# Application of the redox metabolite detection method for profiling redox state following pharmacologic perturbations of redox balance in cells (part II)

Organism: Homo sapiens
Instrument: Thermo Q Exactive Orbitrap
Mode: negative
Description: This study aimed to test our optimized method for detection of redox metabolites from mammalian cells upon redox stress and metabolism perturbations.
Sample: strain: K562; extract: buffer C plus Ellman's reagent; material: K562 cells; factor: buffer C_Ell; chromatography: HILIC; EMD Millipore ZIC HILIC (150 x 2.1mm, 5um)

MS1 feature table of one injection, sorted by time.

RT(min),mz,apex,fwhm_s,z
5.69,584.978,4.0e5,31,1
5.69,116.929,2.6e5,71,-
5.69,89.041,2.0e5,9,-
5.69,814.923,1.8e5,9,-
5.69,261.996,1.4e5,6,-
5.69,232.974,1.3e5,6,-
5.69,294.179,8.7e4,13,-
5.69,432.921,8.0e4,37,-
5.69,289.030,7.0e4,6,-
5.69,490.939,7.0e4,6,-
5.69,269.024,6.4e4,6,-
5.73,89.016,5.4e5,19,-
5.73,342.097,3.8e5,10,-
5.73,458.903,2.5e5,19,-
5.73,294.994,2.1e5,19,-
5.73,238.128,1.5e5,15,-
5.73,168.013,1.5e5,21,-
5.73,264.161,1.4e5,43,-
5.73,343.968,1.3e5,31,-
5.73,284.268,1.0e5,9,-
5.73,253.145,9.7e4,6,-
5.73,247.011,9.3e4,6,-
5.73,276.044,8.8e4,6,-
5.73,340.204,8.1e4,13,-
5.73,277.991,7.3e4,9,-
5.73,379.016,7.2e4,15,-
5.73,371.066,6.6e4,6,-
5.73,391.034,6.4e4,4,-
5.73,248.973,5.9e4,6,-
5.73,263.023,5.8e4,6,-
5.73,372.971,5.6e4,11,-
5.75,522.912,9.8e4,14,1
5.77,89.003,6.0e5,6,-
5.77,130.092,4.8e5,15,-
5.77,456.940,4.0e5,25,-
5.77,89.034,3.6e5,13,-
5.77,131.084,2.9e5,19,-
5.77,286.920,2.1e5,20,-
5.77,157.087,1.6e5,9,-
5.77,239.140,1.6e5,14,-
5.77,205.160,1.4e5,13,-
5.77,289.102,1.1e5,6,-
5.77,130.048,1.1e5,13,-
5.77,217.035,1.0e5,9,-
5.77,337.013,9.5e4,19,-
5.77,297.883,8.5e4,24,-
5.77,288.930,7.8e4,14,-
5.77,242.177,6.6e4,15,-
5.77,223.029,6.3e4,28,-
5.77,383.047,6.1e4,6,-
5.77,246.067,6.1e4,6,-
5.77,238.109,5.9e4,6,-
5.79,421.227,4.9e5,24,-
5.80,137.105,9.4e5,17,-
5.80,237.125,8.9e5,51,-
5.80,132.092,4.4e5,15,-
5.80,235.122,4.0e5,51,-
5.80,247.063,3.0e5,10,-
5.80,101.061,2.6e5,190,-
5.80,180.034,1.8e5,24,-
5.80,459.328,1.5e5,6,-
5.80,231.983,1.3e5,5,-
5.80,334.096,1.1e5,15,-
5.80,227.005,1.0e5,7,-
5.80,342.599,9.8e4,9,-
5.80,382.966,9.6e4,9,-
5.80,235.171,9.4e4,16,-
5.80,267.074,8.6e4,12,-
5.80,308.990,8.5e4,6,-
5.80,297.243,8.5e4,9,-
5.80,304.104,8.1e4,6,-
5.80,289.030,7.6e4,6,-
5.80,254.063,7.5e4,6,-
5.80,225.088,6.8e4,6,-
5.80,534.026,6.4e4,13,-
5.80,639.993,6.3e4,9,-
5.84,130.093,4.9e5,13,-
5.84,130.094,2.7e5,9,-
5.84,99.009,2.3e5,21,-
5.84,132.094,1.7e5,15,-
5.84,428.933,1.3e5,15,-
5.84,143.072,1.2e5,30,-
5.84,226.084,1.2e5,10,-
5.84,480.073,1.1e5,11,-
5.84,349.059,9.0e4,9,-
5.84,265.148,8.7e4,17,-
5.84,148.994,8.1e4,15,-
5.84,395.008,8.0e4,6,-
5.84,570.026,7.9e4,9,-
5.84,229.083,7.0e4,11,-
5.84,235.134,7.0e4,9,-
5.84,457.943,6.3e4,15,-
5.87,116.072,3.8e5,13,-
5.87,89.029,2.0e5,13,-
5.87,112.987,9.6e4,13,-
5.87,269.249,9.0e4,6,-
5.87,152.035,8.6e4,30,-
5.87,218.104,8.5e4,17,-
5.87,460.332,8.4e4,6,-
5.87,261.062,7.6e4,14,-
5.87,72.993,7.3e4,9,-
5.87,163.062,7.2e4,26,-
5.87,232.974,6.7e4,6,-
5.87,426.969,6.4e4,13,-
5.89,228.205,6.3e4,5,-
5.91,165.077,5.9e5,13,-
5.91,178.072,3.3e5,13,-
5.91,263.094,1.3e5,11,-
5.91,365.091,1.1e5,11,-
5.91,168.013,1.1e5,28,-
5.91,90.971,1.0e5,28,-
5.91,606.960,8.8e4,34,-
5.91,103.999,8.7e4,28,-
5.91,177.092,7.9e4,28,-
5.91,221.155,7.7e4,5,-
5.91,130.051,7.4e4,28,-
5.91,219.078,6.8e4,13,-
5.91,154.015,5.6e4,26,-
5.95,142.999,7.7e5,9,-
5.95,89.022,7.6e5,9,-
5.95,115.077,4.5e5,127,-
5.95,78.986,1.9e5,37,-
5.95,110.025,9.9e4,13,-
5.95,166.023,9.7e4,28,-
5.95,122.025,8.8e4,13,-
5.95,114.020,7.8e4,17,-
5.95,171.067,7.7e4,24,-
5.95,179.989,7.4e4,28,-
5.95,238.109,6.5e4,10,-
5.95,165.997,5.6e4,9,-
5.98,99.009,5.0e5,9,-
5.98,174.077,9.5e4,22,-
5.98,250.145,9.2e4,31,-
5.98,158.127,8.5e4,32,-
5.98,221.105,7.4e4,10,-
5.98,187.098,6.9e4,22,-
5.98,98.025,6.3e4,26,-
5.98,169.087,6.2e4,13,-
6.02,129.092,2.2e5,182,-
6.02,163.025,1.5e5,35,-
6.02,322.060,1.3e5,13,-
6.02,151.040,9.7e4,24,-
6.02,235.040,7.9e4,23,-
6.02,221.155,7.7e4,10,-
6.02,188.037,7.7e4,15,-
6.02,102.056,7.2e4,26,-
6.02,287.008,6.5e4,17,-
6.02,172.025,6.2e4,13,-
6.02,628.943,6.0e4,24,1
6.04,429.153,2.3e5,15,-
6.05,129.039,1.0e6,11,-
6.05,347.026,5.3e5,15,-
6.05,226.997,4.7e5,21,1
6.05,225.065,4.5e5,18,1
6.05,135.971,3.9e5,119,-
6.05,340.071,2.3e5,13,1
6.05,643.021,1.6e5,13,1
6.05,213.982,1.2e5,26,-
6.05,265.057,8.7e4,13,-
6.05,124.988,8.6e4,22,-
6.05,154.088,7.2e4,26,-
6.05,118.041,6.5e4,32,-
6.05,130.094,6.4e4,11,-
6.07,399.082,1.0e5,13,-
6.07,414.171,6.6e4,15,-
6.09,214.120,4.4e5,19,-
6.09,116.051,1.5e5,17,-
6.09,608.975,1.1e5,20,1
6.09,100.041,1.0e5,19,-
6.09,112.052,1.0e5,30,-
6.09,194.991,9.1e4,22,-
6.09,204.080,8.9e4,11,-
6.09,144.111,7.9e4,28,-
6.09,430.157,7.6e4,9,-
6.09,415.010,7.5e4,16,-
6.09,130.015,6.0e4,17,-
6.11,376.090,5.8e4,15,-
6.13,354.108,3.0e5,14,-
6.13,567.973,1.3e5,22,-
6.13,355.053,1.1e5,26,-
6.13,364.053,9.8e4,16,-
6.13,348.030,8.8e4,15,-
6.13,128.029,8.0e4,13,-
6.13,115.004,7.5e4,28,-
6.13,234.034,7.0e4,22,-
6.13,550.106,6.2e4,13,-
6.13,384.098,5.7e4,13,-
6.15,320.082,7.1e4,7,-
6.16,111.009,7.5e5,24,-
6.16,154.058,3.2e5,19,-
6.16,272.026,1.1e5,15,-
6.16,349.059,7.8e4,7,-
6.16,290.945,6.4e4,22,-
6.16,505.133,6.1e4,16,-
6.18,288.061,8.7e4,13,-
6.20,233.031,7.4e5,33,-
6.20,255.019,5.2e5,18,-
6.20,112.988,4.7e5,26,-
6.20,324.034,2.0e5,18,-
6.20,256.020,1.6e5,18,-
